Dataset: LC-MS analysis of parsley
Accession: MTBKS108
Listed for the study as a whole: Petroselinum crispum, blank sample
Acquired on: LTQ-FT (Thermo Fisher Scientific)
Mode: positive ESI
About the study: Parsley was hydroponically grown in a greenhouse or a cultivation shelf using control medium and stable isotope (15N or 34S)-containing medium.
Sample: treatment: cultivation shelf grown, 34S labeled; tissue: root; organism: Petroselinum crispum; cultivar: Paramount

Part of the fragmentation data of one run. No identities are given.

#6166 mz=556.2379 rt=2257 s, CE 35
311.178,0.13
323.207,0.10
341.147,0.56
358.858,0.24
380.254,0.05
503.234,0.07
520.215,0.21
521.038,1.00
538.009,0.10

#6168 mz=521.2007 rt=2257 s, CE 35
163.082,0.25
273.191,0.44
274.183,0.42
312.155,0.18
316.165,0.22
340.235,0.15
342.830,0.70
359.089,0.13
360.110,0.25
476.382,0.17
485.186,0.14
486.169,0.22
503.435,0.31
504.291,1.00

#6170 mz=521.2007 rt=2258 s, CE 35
161.035,0.53
163.139,0.28
217.023,0.12
273.060,1.00
297.163,0.11
311.152,0.53
315.076,0.28
323.167,0.51
341.116,0.59
345.280,0.10
358.874,0.31
485.066,0.37
502.668,0.13
503.333,0.78

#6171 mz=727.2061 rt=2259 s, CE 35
271.070,0.57
433.140,1.00
565.320,0.06
595.169,0.80

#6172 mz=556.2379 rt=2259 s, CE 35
235.059,0.04
305.365,0.04
311.133,0.14
323.201,0.16
340.660,0.09
341.263,0.45
358.850,0.16
380.215,0.06
519.912,0.11
521.067,1.00
538.306,0.06

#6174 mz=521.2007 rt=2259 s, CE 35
163.055,0.16
181.132,0.16
274.167,0.73
312.247,0.14
324.258,0.25
343.001,0.25
360.290,0.22
382.370,0.15
473.910,0.15
485.587,0.17
486.264,0.29
503.467,0.41
504.224,1.00
513.000,0.13

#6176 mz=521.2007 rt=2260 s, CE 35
161.009,0.72
163.100,0.42
187.177,0.14
273.173,1.00
297.273,0.15
311.215,0.74
323.121,0.97
325.124,0.16
339.219,0.21
341.240,0.62
358.980,0.67
381.130,0.20
485.111,0.45
503.249,1.00

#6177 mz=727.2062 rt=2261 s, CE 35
271.129,0.55
433.176,1.00
565.314,0.07
595.188,0.77

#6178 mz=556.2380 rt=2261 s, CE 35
305.352,0.05
311.210,0.11
323.299,0.17
341.064,0.52
358.907,0.22
503.135,0.06
520.391,0.28
521.132,1.00
537.290,0.05
538.210,0.10

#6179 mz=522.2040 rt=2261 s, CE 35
161.006,0.15
273.157,0.47
274.261,0.43
312.259,0.18
339.129,0.12
342.236,0.16
343.063,0.11
382.200,0.23
384.235,0.11
473.424,0.13
486.306,0.31
500.135,0.18
503.472,0.39
504.390,1.00

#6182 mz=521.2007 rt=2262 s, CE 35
161.097,0.65
162.958,0.48
187.061,0.12
273.041,0.77
291.257,0.12
311.221,0.62
315.107,0.17
323.239,0.56
339.232,0.12
341.177,0.51
358.983,0.39
381.217,0.18
485.335,0.21
503.266,1.00

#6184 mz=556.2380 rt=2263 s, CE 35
311.274,0.09
323.197,0.16
340.651,0.10
341.252,0.51
358.859,0.21
491.371,0.04
502.861,0.06
520.169,0.10
520.964,1.00
538.351,0.07

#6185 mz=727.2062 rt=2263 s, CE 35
271.096,0.47
433.204,1.00
434.174,0.04
565.270,0.08
595.171,0.87
596.255,0.06

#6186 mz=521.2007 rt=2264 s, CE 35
161.091,0.27
162.076,0.22
272.981,0.33
274.258,0.29
312.098,0.21
315.084,0.22
325.135,0.26
342.187,0.33
360.381,0.50
434.303,0.44
435.419,0.23
503.314,0.83
504.330,1.00
512.802,0.37

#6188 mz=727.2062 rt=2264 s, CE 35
271.125,0.59
433.164,1.00
565.201,0.06
595.298,0.84

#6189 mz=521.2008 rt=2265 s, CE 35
161.021,0.80
161.941,0.09
163.151,0.27
273.077,1.00
311.213,0.58
315.174,0.14
323.117,0.63
324.825,0.16
341.129,0.62
358.853,0.44
381.318,0.16
434.367,0.15
485.159,0.37
503.209,0.92

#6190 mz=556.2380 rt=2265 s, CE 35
161.084,0.04
311.278,0.12
323.223,0.14
329.065,0.05
341.147,0.57
358.987,0.19
379.087,0.07
394.205,0.05
491.293,0.06
520.137,0.13
520.991,1.00
537.399,0.05
538.301,0.04

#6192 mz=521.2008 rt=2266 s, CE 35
161.123,0.62
273.030,0.86
274.167,1.00
332.963,0.40
340.940,0.50
342.329,0.84
345.220,0.38
360.076,0.52
382.260,0.29
434.434,0.35
486.197,0.59
503.374,0.85
504.132,0.83
513.111,0.66

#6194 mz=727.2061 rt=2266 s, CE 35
271.067,0.57
433.146,1.00
565.196,0.09
595.158,0.84

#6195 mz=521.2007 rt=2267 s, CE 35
161.016,0.42
163.122,0.30
273.172,1.00
311.147,0.32
315.255,0.16
323.244,0.30
325.103,0.08
341.209,0.53
345.347,0.10
358.951,0.30
434.201,0.19
485.153,0.30
502.582,0.25
503.212,0.69

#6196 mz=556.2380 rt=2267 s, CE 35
187.189,0.04
305.187,0.06
311.070,0.16
323.204,0.21
341.181,0.77
358.935,0.22
379.169,0.05
503.299,0.09
520.248,0.13
520.928,1.00
538.117,0.20

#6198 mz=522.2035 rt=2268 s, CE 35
161.005,0.21
163.192,0.19
273.271,0.24
274.214,0.67
342.364,0.31
343.251,0.16
345.345,0.22
359.009,0.17
360.150,0.19
434.298,0.31
456.694,0.16
486.408,0.28
503.073,0.36
504.216,1.00

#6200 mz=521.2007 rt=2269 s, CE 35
161.059,0.27
163.048,0.13
273.157,1.00
279.234,0.06
311.066,0.20
315.256,0.11
323.261,0.24
340.679,0.10
341.307,0.15
359.257,0.08
381.275,0.06
434.317,0.14
485.127,0.21
503.350,0.35

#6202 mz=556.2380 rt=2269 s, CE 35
305.282,0.06
311.233,0.25
323.139,0.25
329.198,0.05
341.175,1.00
358.946,0.26
380.135,0.05
482.230,0.05
492.040,0.05
503.235,0.12
520.491,0.52
521.119,0.88
537.458,0.06
538.339,0.11

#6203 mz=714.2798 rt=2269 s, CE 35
211.023,1.00
324.881,0.30
330.237,0.12
368.418,0.15
376.257,0.12
404.387,0.19
487.263,0.44
500.478,0.14
519.457,0.30
537.140,0.13
552.035,0.16
577.565,0.20
695.497,0.67
696.631,0.26

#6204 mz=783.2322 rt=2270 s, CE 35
319.315,0.30
326.267,0.39
426.065,0.60
603.463,0.31
620.446,0.98
621.375,1.00
681.191,0.47
697.362,0.82
698.287,0.55
717.059,0.44
721.465,0.60
738.558,0.40
764.429,0.48
766.872,0.63

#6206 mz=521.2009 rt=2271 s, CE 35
160.922,0.41
162.995,0.23
273.120,1.00
297.094,0.17
311.222,0.29
315.049,0.18
323.096,0.22
339.124,0.08
341.099,0.26
345.273,0.27
358.993,0.18
434.427,0.18
485.370,0.21
503.245,0.70

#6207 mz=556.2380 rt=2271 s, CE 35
311.187,0.10
323.244,0.24
329.151,0.04
341.087,0.77
359.241,0.08
503.257,0.10
518.508,0.05
520.952,1.00
537.840,0.08
538.620,0.09

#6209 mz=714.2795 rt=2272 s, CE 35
211.035,1.00
325.023,0.18
373.418,0.17
486.721,0.33
532.642,0.20
555.487,0.21
629.801,0.27
670.534,0.39
673.754,0.30
693.898,0.27
695.342,0.43
695.993,0.27
696.611,0.34
700.681,0.26

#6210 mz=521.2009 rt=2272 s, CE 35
160.953,0.40
162.063,0.27
162.985,0.49
273.045,0.41
274.183,0.72
316.224,0.29
325.256,0.29
341.768,0.48
343.180,0.31
345.242,0.53
434.406,0.48
486.051,0.30
503.394,0.77
504.264,1.00

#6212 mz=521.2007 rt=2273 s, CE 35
161.067,0.20
162.172,0.12
273.167,1.00
296.987,0.12
311.261,0.13
323.177,0.15
341.230,0.14
345.311,0.10
359.203,0.10
381.204,0.12
434.341,0.15
485.154,0.21
503.337,0.45
512.183,0.13

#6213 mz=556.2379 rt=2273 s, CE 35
311.123,0.19
323.157,0.24
341.106,0.96
358.833,0.20
394.274,0.06
503.066,0.19
520.159,0.19
521.077,1.00
537.430,0.04
538.264,0.08

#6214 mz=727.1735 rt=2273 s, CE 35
271.107,0.20
317.103,1.00
359.143,0.08
433.242,0.32
479.243,0.65
547.327,0.09
565.153,0.21
595.146,0.25

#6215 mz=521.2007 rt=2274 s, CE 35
162.057,0.18
163.015,0.13
180.910,0.26
273.157,0.27
274.102,0.33
325.065,0.11
342.161,0.22
342.910,1.00
345.254,0.20
382.047,0.15
434.356,0.14
486.321,0.20
503.373,0.45
504.320,0.80

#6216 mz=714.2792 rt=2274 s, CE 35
211.154,1.00
325.014,0.20
373.142,0.19
453.874,0.35
487.395,0.48
525.789,0.24
552.640,0.25
566.336,0.36
567.435,0.35
627.705,0.33
665.682,0.16
691.484,0.19
695.895,0.74
696.649,0.17

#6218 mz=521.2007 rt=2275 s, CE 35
161.015,0.45
162.087,0.14
273.179,1.00
311.284,0.13
315.022,0.20
323.280,0.15
325.059,0.26
339.069,0.16
341.072,0.28
345.315,0.11
359.259,0.15
381.280,0.14
484.996,0.22
503.158,0.96

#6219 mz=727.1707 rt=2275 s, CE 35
271.176,0.11
317.108,1.00
359.172,0.08
433.189,0.17
479.163,0.68
547.304,0.07
565.165,0.21
595.250,0.14

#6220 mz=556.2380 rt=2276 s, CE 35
311.252,0.11
323.201,0.24
341.137,0.77
358.964,0.20
393.286,0.08
394.200,0.04
469.744,0.05
503.341,0.21
520.014,0.18
521.070,1.00
538.275,0.14
547.390,0.05

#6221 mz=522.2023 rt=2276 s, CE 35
161.208,0.11
180.948,0.18
223.083,0.18
273.200,0.27
274.208,0.16
325.115,0.22
341.334,0.12
342.309,0.31
342.961,1.00
360.399,0.11
434.371,0.10
485.924,0.11
503.329,0.31
504.273,0.40

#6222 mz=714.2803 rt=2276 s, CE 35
325.116,0.81
468.242,0.33
487.217,0.62
525.359,0.39
529.738,0.38
533.467,0.34
571.539,0.33
581.345,0.31
593.968,0.49
639.236,0.43
695.102,0.37
695.976,1.00
698.438,0.69
701.289,0.92

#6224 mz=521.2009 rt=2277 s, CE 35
161.065,0.39
162.051,0.11
273.045,1.00
315.208,0.12
323.136,0.15
325.033,0.13
326.164,0.08
339.236,0.09
341.056,0.21
345.210,0.13
359.232,0.17
380.903,0.17
485.234,0.34
503.230,0.80

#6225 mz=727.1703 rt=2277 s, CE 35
271.189,0.06
317.124,1.00
359.242,0.07
433.225,0.09
479.146,0.67
547.306,0.06
565.118,0.18
595.241,0.08

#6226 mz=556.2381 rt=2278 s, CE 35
187.183,0.06
249.113,0.06
311.238,0.09
323.160,0.25
329.113,0.07
341.151,0.91
358.985,0.24
470.379,0.07
491.231,0.08
503.230,0.14
519.343,0.05
520.815,1.00
537.390,0.09
538.291,0.11

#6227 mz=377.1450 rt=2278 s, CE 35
243.099,1.00
359.276,0.17

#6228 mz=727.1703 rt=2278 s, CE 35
271.199,0.05
317.147,1.00
318.196,0.12
359.149,0.07
433.243,0.10
479.158,0.72
480.243,0.10
547.138,0.06
565.149,0.21
595.214,0.08

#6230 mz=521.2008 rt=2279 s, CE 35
161.108,0.12
273.088,1.00
315.213,0.15
323.333,0.08
325.071,0.09
339.303,0.13
341.128,0.16
345.295,0.13
359.048,0.14
381.302,0.09
434.374,0.09
467.329,0.09
485.075,0.23
503.119,0.89

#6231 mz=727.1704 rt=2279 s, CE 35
271.195,0.05
317.150,1.00
359.244,0.07
433.312,0.05
479.145,0.64
547.283,0.07
565.106,0.18
595.186,0.06

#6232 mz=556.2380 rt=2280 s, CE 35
249.100,0.06
311.249,0.17
323.190,0.28
329.125,0.05
341.194,1.00
358.863,0.13
393.202,0.11
452.255,0.08
470.303,0.10
503.234,0.25
519.762,0.14
520.973,0.92
537.751,0.07
538.442,0.12

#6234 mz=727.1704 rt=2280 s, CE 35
271.225,0.04
317.116,1.00
318.269,0.08
359.214,0.08
433.243,0.07
479.170,0.67
480.134,0.08
547.295,0.08
565.121,0.21

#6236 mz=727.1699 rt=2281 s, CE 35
317.167,1.00
359.168,0.07
433.245,0.04
479.121,0.60
547.165,0.07
565.195,0.17
595.219,0.05

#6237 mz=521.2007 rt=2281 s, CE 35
153.029,0.07
161.179,0.08
273.085,1.00
311.275,0.07
315.128,0.08
323.071,0.07
339.237,0.08
341.228,0.08
359.064,0.09
381.142,0.13
383.155,0.06
467.455,0.05
485.212,0.15
503.223,0.52

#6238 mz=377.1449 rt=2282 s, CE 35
243.102,1.00
359.222,0.17

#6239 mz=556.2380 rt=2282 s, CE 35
249.159,0.08
311.127,0.13
323.098,0.19
341.184,1.00
358.968,0.14
393.388,0.08
453.401,0.04
470.145,0.13
503.372,0.20
520.313,0.30
521.077,0.87
537.919,0.13

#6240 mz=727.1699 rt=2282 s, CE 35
317.108,1.00
318.143,0.11
359.139,0.08
433.135,0.05
479.141,0.69
480.182,0.09
547.182,0.07
565.094,0.20

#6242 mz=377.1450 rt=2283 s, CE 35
243.117,1.00
359.154,0.16

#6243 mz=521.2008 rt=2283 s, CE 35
153.028,0.07
161.129,0.17
273.181,1.00
297.136,0.09
311.185,0.05
315.159,0.21
323.214,0.13
339.210,0.06
341.057,0.15
345.319,0.15
359.337,0.07
381.158,0.09
485.231,0.22
503.301,0.65

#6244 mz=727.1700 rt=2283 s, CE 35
317.104,1.00
359.231,0.08
479.120,0.64
547.221,0.07
565.159,0.18

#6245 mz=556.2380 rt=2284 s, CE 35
175.074,0.07
249.172,0.07
311.259,0.16
323.164,0.28
341.073,0.90
358.860,0.21
393.390,0.08
452.254,0.06
470.289,0.13
503.286,0.16
520.334,0.44
521.001,1.00
537.389,0.07
538.275,0.12

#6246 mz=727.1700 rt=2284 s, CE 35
317.111,1.00
318.155,0.13
359.145,0.08
433.220,0.04
479.142,0.68
480.220,0.13
547.172,0.06
565.133,0.20

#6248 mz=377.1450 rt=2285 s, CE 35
243.061,1.00
359.202,0.18

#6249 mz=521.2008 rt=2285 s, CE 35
160.985,0.12
194.949,0.07
273.069,1.00
297.220,0.04
311.054,0.09
315.109,0.16
341.399,0.09
345.205,0.14
359.165,0.08
380.337,0.04
381.262,0.18
485.154,0.25
489.520,0.06
503.290,0.60

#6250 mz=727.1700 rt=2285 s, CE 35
317.120,1.00
359.257,0.08
479.133,0.69
547.275,0.07
565.201,0.18

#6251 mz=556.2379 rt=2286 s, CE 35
249.114,0.05
311.178,0.08
323.227,0.18
341.077,0.67
358.357,0.04
359.011,0.13
393.386,0.07
394.163,0.04
470.279,0.07
503.207,0.11
520.125,0.17
520.944,1.00

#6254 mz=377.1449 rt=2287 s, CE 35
243.075,1.00
359.291,0.17

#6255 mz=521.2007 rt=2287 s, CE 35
161.040,0.08
163.000,0.06
273.100,1.00
297.141,0.09
311.168,0.12
315.207,0.11
323.122,0.12
339.026,0.09
341.029,0.15
345.312,0.12
359.121,0.17
383.188,0.06
485.086,0.20
503.114,0.64

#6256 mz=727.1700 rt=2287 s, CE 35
317.083,1.00
359.206,0.07
479.124,0.62
547.284,0.07
565.106,0.15

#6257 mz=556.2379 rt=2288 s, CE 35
249.252,0.05
311.209,0.12
323.247,0.14
341.132,0.64
358.148,0.04
358.863,0.13
393.231,0.07
470.199,0.09
503.044,0.17
520.097,0.14
520.924,1.00
537.335,0.05
538.372,0.04

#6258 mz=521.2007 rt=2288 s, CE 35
163.077,0.08
180.872,0.34
223.057,0.07
273.060,0.29
274.169,0.09
314.968,0.08
325.190,0.08
342.195,0.14
342.840,1.00
345.255,0.09
486.234,0.07
503.372,0.20
504.325,0.26
505.212,0.05

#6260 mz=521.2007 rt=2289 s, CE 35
161.054,0.10
163.105,0.13
273.101,1.00
297.209,0.09
315.187,0.22
323.187,0.26
339.195,0.14
341.238,0.20
345.236,0.09
359.138,0.25
381.225,0.16
383.093,0.10
485.241,0.23
503.161,0.70

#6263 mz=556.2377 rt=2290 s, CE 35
249.164,0.08
305.239,0.05
311.269,0.14
323.285,0.24
341.107,0.59
358.833,0.17
393.196,0.05
491.596,0.04
503.302,0.08
520.182,0.18
521.012,1.00
538.207,0.10

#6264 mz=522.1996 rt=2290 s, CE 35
152.979,0.07
163.117,0.05
180.967,0.23
223.140,0.06
273.116,0.10
274.104,0.05
324.932,0.08
341.361,0.07
342.771,1.00
359.091,0.06
485.337,0.04
486.301,0.04
503.392,0.18
504.279,0.15

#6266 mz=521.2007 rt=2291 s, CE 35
161.012,0.10
273.120,1.00
297.128,0.15
311.185,0.10
315.158,0.10
323.180,0.18
341.095,0.37
345.268,0.10
358.996,0.12
381.195,0.13
485.252,0.26
502.739,0.19
503.398,0.41
512.193,0.10

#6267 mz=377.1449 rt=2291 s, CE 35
243.096,1.00
359.178,0.16

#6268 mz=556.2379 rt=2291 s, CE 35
161.023,0.04
311.162,0.16
323.237,0.27
341.084,0.91
358.974,0.16
393.253,0.08
394.126,0.05
470.229,0.04
503.280,0.18
520.207,0.23
520.955,1.00
538.197,0.06

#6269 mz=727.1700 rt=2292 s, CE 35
317.090,1.00
359.125,0.07
479.240,0.62
547.242,0.07
565.246,0.16

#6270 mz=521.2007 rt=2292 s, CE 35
163.077,0.06
180.858,0.25
223.245,0.07
273.131,0.19
274.254,0.10
325.050,0.08
340.878,0.05
342.011,0.17
342.940,1.00
345.275,0.05
503.244,0.07
504.407,0.15

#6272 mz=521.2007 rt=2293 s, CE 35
160.971,0.10
162.083,0.06
273.113,1.00
315.136,0.12
323.009,0.11
341.166,0.14
345.274,0.11
359.184,0.12
381.273,0.08
388.946,0.07
485.220,0.24
486.163,0.08
503.172,0.56
512.301,0.07

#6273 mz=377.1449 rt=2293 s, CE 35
243.096,1.00
359.217,0.15

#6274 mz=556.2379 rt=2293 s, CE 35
249.211,0.06
311.126,0.15
323.262,0.29
341.106,0.99
359.135,0.14
393.338,0.10
394.195,0.11
503.159,0.18
518.944,0.05
520.382,0.35
521.029,1.00
538.172,0.10

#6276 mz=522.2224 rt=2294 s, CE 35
153.126,0.05
162.986,0.08
180.960,0.26
223.131,0.07
273.141,0.11
274.212,0.08
325.032,0.08
341.306,0.09
342.275,0.29
342.897,1.00
486.323,0.07
503.392,0.06
504.284,0.13

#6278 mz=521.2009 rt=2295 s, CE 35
161.066,0.14
162.069,0.07
273.194,1.00
311.298,0.09
315.151,0.12
339.138,0.09
341.274,0.15
342.168,0.08
345.156,0.11
359.160,0.13
381.316,0.06
485.314,0.14
502.615,0.07
503.278,0.40

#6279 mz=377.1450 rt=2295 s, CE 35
243.073,1.00
359.257,0.16

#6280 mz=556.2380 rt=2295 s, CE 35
306.265,0.05
311.213,0.19
323.213,0.26
341.131,0.82
350.254,0.05
358.192,0.07
359.099,0.06
394.189,0.15
470.457,0.06
503.203,0.30
512.176,0.07
520.295,0.50
521.094,1.00
538.000,0.20

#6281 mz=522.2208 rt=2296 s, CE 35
163.145,0.05
181.058,0.18
223.097,0.06
273.167,0.13
274.178,0.09
325.121,0.09
342.286,0.13
342.897,1.00
345.220,0.05
503.129,0.07
504.413,0.16

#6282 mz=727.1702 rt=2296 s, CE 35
317.189,1.00
359.176,0.10
479.084,0.65
547.199,0.08
565.278,0.18

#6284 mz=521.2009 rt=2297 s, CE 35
152.950,0.05
161.017,0.11
273.123,1.00
315.156,0.09
323.270,0.05
329.126,0.05
339.305,0.08
340.853,0.16
342.152,0.12
345.385,0.08
359.164,0.12
485.177,0.14
486.109,0.07
503.087,0.41

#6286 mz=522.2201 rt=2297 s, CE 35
163.008,0.09
181.089,0.22
223.184,0.14
273.177,0.16
274.155,0.13
325.075,0.10
340.715,0.09
342.210,0.50
343.028,1.00
345.268,0.12
486.056,0.05
503.299,0.09
504.389,0.23
512.520,0.07

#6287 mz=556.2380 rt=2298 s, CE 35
217.087,0.11
250.957,0.11
311.212,0.16
323.195,0.23
341.174,0.84
393.296,0.12
394.074,0.28
470.155,0.09
482.199,0.10
494.497,0.11
503.227,0.22
520.240,0.12
520.856,1.00
538.011,0.32

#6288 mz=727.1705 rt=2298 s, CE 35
317.121,1.00
359.277,0.09
433.139,0.07
479.113,0.71
547.139,0.07
565.219,0.17

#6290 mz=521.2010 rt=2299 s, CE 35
152.950,0.05
161.109,0.09
162.049,0.06
273.136,1.00
297.264,0.06
315.249,0.12
341.088,0.27
342.047,0.11
345.363,0.18
359.217,0.10
485.099,0.19
486.189,0.08
502.478,0.07
503.200,0.30

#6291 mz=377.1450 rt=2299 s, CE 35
243.071,1.00
359.217,0.16
